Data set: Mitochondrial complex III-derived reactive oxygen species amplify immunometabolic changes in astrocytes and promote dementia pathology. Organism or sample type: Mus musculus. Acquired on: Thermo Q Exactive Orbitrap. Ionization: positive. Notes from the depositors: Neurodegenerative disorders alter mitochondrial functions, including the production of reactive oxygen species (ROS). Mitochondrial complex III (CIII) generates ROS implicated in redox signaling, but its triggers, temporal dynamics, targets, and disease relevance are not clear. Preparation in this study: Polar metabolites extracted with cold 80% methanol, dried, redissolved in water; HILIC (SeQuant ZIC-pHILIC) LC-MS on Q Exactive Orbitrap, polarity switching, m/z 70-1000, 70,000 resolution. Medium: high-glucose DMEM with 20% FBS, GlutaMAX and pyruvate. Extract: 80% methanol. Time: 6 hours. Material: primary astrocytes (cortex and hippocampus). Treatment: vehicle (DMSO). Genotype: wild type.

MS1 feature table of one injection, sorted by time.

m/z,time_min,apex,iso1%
382.094,7.35,9.3e4,37
232.103,7.35,7.6e4,-
588.752,7.35,4.3e4,-
522.211,7.35,4.2e4,-
382.112,7.35,3.5e4,-
165.044,7.37,1.3e5,-
117.113,7.37,1.2e5,-
449.159,7.37,1.2e5,-
132.115,7.37,6.6e4,-
86.099,7.37,6.1e4,-
178.053,7.37,4.1e4,-
337.109,7.37,3.6e4,-
407.223,7.39,1.3e5,27
336.075,7.39,6.3e4,-
489.213,7.39,5.4e4,-
390.152,7.39,3.6e4,-
84.057,7.39,3.4e4,-
491.193,7.41,4.3e4,-
429.205,7.41,4.2e4,-
480.122,7.41,3.8e4,-
276.128,7.41,3.4e4,-
378.085,7.43,1.7e5,33
168.063,7.43,7.5e4,-
317.155,7.43,5.5e4,-
336.149,7.43,3.5e4,-
376.129,7.43,3.4e4,-
481.118,7.43,3.4e4,-
171.076,7.45,3.9e5,6
146.081,7.45,2.8e5,-
418.140,7.45,4.7e4,-
358.131,7.45,4.6e4,-
440.122,7.45,3.9e4,-
138.055,7.48,1.9e5,-
227.037,7.48,1.8e5,-
160.108,7.48,9.8e4,-
416.212,7.48,6.7e4,-
206.067,7.48,6.4e4,-
319.079,7.48,4.1e4,-
246.082,7.50,1.5e5,-
128.953,7.50,5.5e4,-
369.049,7.50,4.3e4,-
178.086,7.52,3.6e5,9
308.007,7.52,5.2e4,-
262.977,7.52,3.9e4,-
229.035,7.52,3.7e4,-
81.017,7.52,3.5e4,-
165.045,7.54,1.5e5,-
181.031,7.54,6.2e4,-
227.018,7.54,4.0e4,-
347.004,7.54,3.5e4,-
268.032,7.54,3.4e4,-
247.003,7.56,3.1e5,12
306.028,7.56,1.6e5,29
225.020,7.56,1.5e5,-
329.006,7.56,6.8e4,-
90.091,7.58,3.0e5,-
199.041,7.58,9.7e4,-
264.017,7.58,6.3e4,-
206.087,7.58,6.2e4,-
330.973,7.58,5.7e4,-
349.040,7.58,4.5e4,-
434.006,7.58,3.7e4,-
433.009,7.58,3.5e4,-
324.026,7.58,3.4e4,-
210.100,7.60,3.0e5,7
222.055,7.60,1.2e5,-
328.138,7.60,1.2e5,-
432.008,7.60,7.3e4,-
281.031,7.60,5.4e4,-
170.117,7.62,1.4e5,-
350.018,7.62,8.3e4,-
313.000,7.62,7.1e4,-
288.030,7.62,4.5e4,-
350.035,7.62,4.3e4,-
126.128,7.62,3.5e4,-
309.069,7.64,1.7e5,23
348.038,7.64,1.3e5,-
150.050,7.64,6.3e4,-
183.028,7.64,4.4e4,-
226.021,7.64,3.7e4,-
104.992,7.66,1.3e5,-
118.065,7.66,1.2e5,-
194.084,7.66,1.1e5,-
350.095,7.66,1.1e5,26
245.160,7.66,8.4e4,-
132.081,7.66,6.9e4,-
391.072,7.66,6.1e4,-
125.107,7.66,4.0e4,-
152.082,7.66,3.5e4,-
287.087,7.69,4.3e5,17
146.060,7.69,2.4e5,-
328.114,7.69,2.3e5,21
159.091,7.69,1.5e5,-
144.081,7.69,1.2e5,-
249.061,7.69,9.5e4,-
130.065,7.69,7.8e4,-
206.094,7.69,6.8e4,-
451.080,7.69,6.0e4,-
269.010,7.69,6.0e4,-
398.039,7.69,4.4e4,-
244.092,7.71,1.9e5,13
398.099,7.71,1.4e5,27
182.077,7.71,1.1e5,-
436.138,7.71,6.2e4,-
170.060,7.71,5.2e4,-
213.054,7.71,4.4e4,-
315.034,7.71,3.8e4,-
84.057,7.71,3.4e4,-
112.050,7.73,1.1e5,-
266.074,7.73,8.3e4,-
302.145,7.73,8.3e4,-
525.168,7.73,6.6e4,-
552.116,7.73,3.4e4,-
273.075,7.75,2.6e5,15
321.078,7.75,2.0e5,23
151.058,7.75,1.8e5,-
165.045,7.75,1.7e5,-
376.117,7.75,1.4e5,26
313.055,7.75,1.0e5,-
312.071,7.75,6.9e4,-
270.004,7.75,5.3e4,-
247.053,7.75,4.9e4,-
425.063,7.75,4.4e4,-
139.086,7.75,3.7e4,-
485.072,7.75,3.6e4,-
95.044,7.75,3.4e4,-
343.060,7.77,1.7e5,21
295.057,7.77,1.5e5,-
336.033,7.77,1.3e5,-
294.154,7.77,1.1e5,-
254.080,7.77,1.0e5,-
194.022,7.77,8.6e4,-
497.077,7.77,6.1e4,-
355.065,7.77,5.8e4,-
470.129,7.77,5.6e4,-
381.099,7.77,4.0e4,-
396.042,7.79,1.4e5,37
151.055,7.79,9.1e4,-
354.031,7.79,7.1e4,-
357.044,7.79,6.0e4,-
224.112,7.79,5.0e4,-
478.044,7.79,4.6e4,-
538.053,7.79,4.3e4,-
315.052,7.79,4.0e4,-
266.035,7.79,3.5e4,-
203.183,7.79,3.5e4,-
443.061,7.79,3.5e4,-
359.024,7.81,4.9e4,-
108.068,7.81,3.7e4,-
312.021,7.83,4.2e4,-
112.076,7.83,3.6e4,-
114.055,7.87,1.4e5,-
372.186,7.89,7.1e4,-
201.052,7.89,4.8e4,-
118.122,7.89,4.2e4,-
479.033,7.91,4.2e4,-
419.025,7.94,6.7e4,-
129.102,7.94,5.1e4,-
358.046,7.94,4.5e4,-
282.119,7.94,3.9e4,-
195.061,7.96,4.3e4,-
367.033,7.98,7.2e4,-
194.117,8.00,2.9e5,-
295.062,8.00,2.6e5,28
253.051,8.00,2.4e5,-
277.014,8.00,2.0e5,15
339.052,8.00,1.7e5,32
341.031,8.00,1.3e5,34
305.162,8.00,1.2e5,-
366.049,8.00,1.2e5,28
135.003,8.00,7.4e4,-
158.117,8.00,7.0e4,-
412.018,8.00,4.8e4,-
214.056,8.00,4.4e4,-
410.038,8.00,4.3e4,-
304.166,8.00,3.9e4,-
195.011,8.02,1.6e5,-
468.068,8.02,1.1e5,-
337.072,8.02,1.0e5,34
307.024,8.02,7.8e4,-
324.038,8.02,7.6e4,-
255.049,8.02,6.9e4,-
449.036,8.02,6.7e4,43
509.044,8.02,6.0e4,-
469.070,8.02,6.0e4,-
369.012,8.02,5.7e4,40
470.065,8.02,4.8e4,50
230.087,8.02,3.5e4,-
148.097,8.04,4.2e5,7
297.041,8.04,8.2e4,-
314.056,8.04,6.3e4,-
236.087,8.04,4.3e4,-
227.087,8.04,4.1e4,-
449.073,8.04,3.6e4,-
130.086,8.06,4.0e5,7
166.107,8.06,1.6e5,-
316.036,8.06,8.9e4,26
439.059,8.06,8.4e4,-
254.052,8.06,5.2e4,-
389.015,8.06,5.0e4,-
